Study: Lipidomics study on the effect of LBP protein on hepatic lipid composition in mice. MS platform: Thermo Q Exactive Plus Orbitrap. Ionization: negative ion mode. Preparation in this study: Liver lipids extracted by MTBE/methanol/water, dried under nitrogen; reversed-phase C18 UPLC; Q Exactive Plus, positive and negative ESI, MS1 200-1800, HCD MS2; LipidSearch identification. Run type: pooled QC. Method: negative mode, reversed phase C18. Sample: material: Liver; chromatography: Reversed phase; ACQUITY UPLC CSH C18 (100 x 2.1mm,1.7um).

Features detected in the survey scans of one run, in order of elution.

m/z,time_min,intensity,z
662.4644,6.31,1.3e5,1
866.5555,6.34,5.4e5,-
723.4995,6.34,1.6e5,1
520.3772,6.34,1.1e5,1
626.5118,6.34,8.4e4,-
819.5185,6.36,1.2e6,-
616.4623,6.38,6.1e5,1
459.3269,6.41,1.0e6,1
505.3325,6.41,3.9e5,-
767.4874,6.41,2.3e5,1
843.5597,6.41,2.1e5,-
858.5514,6.41,1.5e5,1
495.3036,6.41,9.1e4,-
493.3721,6.43,7.2e5,1
746.4986,6.43,3.9e5,1
905.4770,6.43,1.7e5,1
973.4649,6.43,9.4e4,1
837.4903,6.45,5.8e5,1
791.4872,6.45,1.8e5,1
379.1582,6.48,1.8e5,1
841.5034,6.48,1.4e5,-
855.5048,6.48,1.2e5,-
917.5410,6.48,1.0e5,1
820.5690,6.48,1.0e5,1
955.5951,6.48,9.4e4,-
731.3984,6.50,6.3e5,1
617.4214,6.50,5.5e5,1
607.3925,6.50,3.8e5,1
685.4085,6.50,3.7e5,1
905.5202,6.50,3.5e5,1
571.4157,6.50,2.1e5,1
896.5448,6.50,1.8e5,1
847.5331,6.50,1.7e5,-
951.6359,6.50,9.8e4,1
426.1719,6.50,8.8e4,-
548.4087,6.50,8.5e4,1
941.6072,6.50,7.9e4,-
757.4140,6.52,3.7e5,1
643.4378,6.52,3.3e5,1
634.4117,6.52,2.7e5,1
711.4245,6.52,2.6e5,1
522.3928,6.52,2.4e5,1
633.4081,6.52,2.1e5,-
840.5399,6.52,1.4e5,1
816.5405,6.52,1.3e5,1
549.2199,6.52,1.3e5,1
597.4318,6.52,1.2e5,-
660.4282,6.52,1.0e5,-
277.1227,6.52,9.6e4,-
424.1560,6.52,8.2e4,1
1126.3731,6.52,8.1e4,-
661.4399,6.54,4.2e5,1
901.5459,6.54,2.3e5,1
686.4647,6.54,1.3e5,1
822.5299,6.57,8.1e5,1
778.5033,6.57,8.1e5,1
629.4211,6.57,2.7e5,1
619.3923,6.57,1.7e5,1
697.4082,6.57,1.6e5,1
898.5457,6.57,1.2e5,1
583.4162,6.57,8.6e4,-
911.5061,6.57,8.5e4,1
743.3984,6.59,2.4e5,1
769.4200,6.59,1.3e5,1
646.4113,6.59,1.1e5,1
655.4375,6.59,9.6e4,1
723.4238,6.59,8.9e4,-
397.2050,6.61,3.2e5,1
442.2029,6.61,1.3e5,-
790.5264,6.61,7.7e4,-
818.5556,6.64,2.3e5,1
869.5343,6.66,1.5e6,1
745.4708,6.66,9.1e4,-
937.5223,6.66,8.9e4,1
621.4378,6.68,4.5e5,1
611.4092,6.68,2.3e5,1
239.0596,6.68,1.5e5,-
910.5841,6.68,1.3e5,1
223.0280,6.68,1.0e5,-
745.5270,6.68,8.8e4,1
817.5035,6.71,9.0e5,1
881.5193,6.71,7.4e5,1
683.4379,6.71,3.6e5,1
803.1974,6.71,3.0e5,1
754.5029,6.71,2.0e5,1
797.4153,6.71,1.8e5,1
800.5448,6.71,1.5e5,1
751.4249,6.71,9.0e4,-
919.6097,6.71,8.9e4,-
858.5511,6.73,3.8e5,1
855.5037,6.73,3.2e5,1
804.5192,6.73,3.1e5,1
780.5168,6.73,2.0e5,-
810.4942,6.73,1.3e5,1
586.4515,6.73,1.2e5,1
730.5038,6.73,9.1e4,-
796.5202,6.75,6.1e5,1
862.5825,6.75,2.3e5,1
767.4871,6.75,2.0e5,1
778.5656,6.75,1.7e5,1
837.5185,6.75,1.0e5,1
699.4330,6.78,2.6e5,1
844.5681,6.78,1.5e5,-
604.4623,6.80,4.0e5,1
808.4920,6.80,1.7e5,1
846.5856,6.80,1.5e5,1
717.4707,6.80,1.3e5,1
882.5571,6.82,2.7e5,1
752.4526,6.82,2.0e5,1
693.4952,6.82,2.0e5,1
704.4510,6.82,1.9e5,-
734.4612,6.82,9.9e4,1
872.5453,6.85,1.0e6,1
842.5556,6.85,7.2e5,1
887.5034,6.85,6.8e5,1
955.4922,6.85,2.5e5,1
204.8796,6.85,2.1e5,-
736.4573,6.85,1.5e5,1
1023.4800,6.85,1.3e5,1
205.1304,6.85,1.0e5,-
826.5618,6.85,1.0e5,1
204.8858,6.85,8.9e4,-
877.4772,6.85,8.5e4,1
857.5193,6.87,4.1e5,1
758.4759,6.87,1.7e5,1
819.4282,6.87,1.3e5,1
840.5397,6.87,1.1e5,1
866.5557,6.89,3.7e5,1
919.6103,6.89,1.4e5,1
864.5401,6.89,1.0e5,1
909.5798,6.89,8.9e4,-
903.5582,6.92,1.1e5,1
913.5243,6.92,9.4e4,1
652.4567,6.94,8.3e5,1
1370.7797,6.94,5.7e5,1
886.5824,6.94,2.7e5,1
870.5866,6.94,1.9e5,1
807.5408,6.94,1.2e5,1
761.5460,6.94,9.2e4,-
507.3876,6.96,3.4e5,1
664.4192,6.96,2.1e5,1
990.5487,6.96,1.8e5,1
1058.5367,6.96,8.4e4,1
793.5032,6.98,1.0e6,1
773.5180,6.98,2.9e5,-
694.4307,6.98,1.9e5,1
866.5153,6.98,1.8e5,1
631.4372,6.98,1.0e5,-
728.4515,6.98,8.4e4,-
934.5006,6.98,8.2e4,-
784.4928,7.01,1.2e6,1
851.5514,7.01,3.0e5,1
871.5484,7.01,2.9e5,-
901.5454,7.01,2.4e5,1
846.5865,7.01,1.7e5,1
920.5960,7.01,1.3e5,1
674.4039,7.01,8.3e4,-
446.3766,7.03,1.1e6,1
869.5341,7.03,3.8e5,1
767.4877,7.03,1.6e5,1
688.4565,7.03,1.1e5,1
984.5201,7.03,9.3e4,1
760.5143,7.03,8.0e4,-
918.5382,7.03,7.9e4,1
704.4508,7.06,2.7e5,1
831.5028,7.06,2.4e5,1
696.4250,7.06,1.2e5,1
756.4615,7.06,1.1e5,1
892.5726,7.06,7.8e4,1
732.4626,7.06,7.6e4,-
645.5105,7.08,3.3e5,1
355.3218,7.08,3.3e5,1
754.5032,7.08,2.5e5,1
933.5368,7.08,1.4e5,1
691.5156,7.08,1.4e5,-
381.3374,7.08,1.4e5,1
889.5223,7.08,1.0e5,-
1167.6999,7.08,7.6e4,1
734.4783,7.10,4.3e5,-
863.5047,7.10,3.4e5,1
235.9258,7.10,2.5e5,-
1151.7063,7.10,2.1e5,1
756.5174,7.10,9.6e4,1
616.3627,7.10,8.4e4,-
719.5350,7.12,1.5e6,1
778.5049,7.12,4.5e5,1
630.4779,7.12,3.6e5,1
890.5179,7.12,3.5e5,1
884.5279,7.12,2.4e5,1
958.5064,7.12,1.2e5,1
931.4930,7.12,1.1e5,1
745.5031,7.15,1.0e6,1
681.4222,7.15,1.6e5,-
591.4690,7.15,1.2e5,-
776.4877,7.15,1.2e5,1
656.4550,7.15,8.7e4,1
837.4890,7.17,8.6e5,1
905.4777,7.17,2.7e5,1
301.2193,7.17,1.1e5,-
656.3947,7.17,1.1e5,-
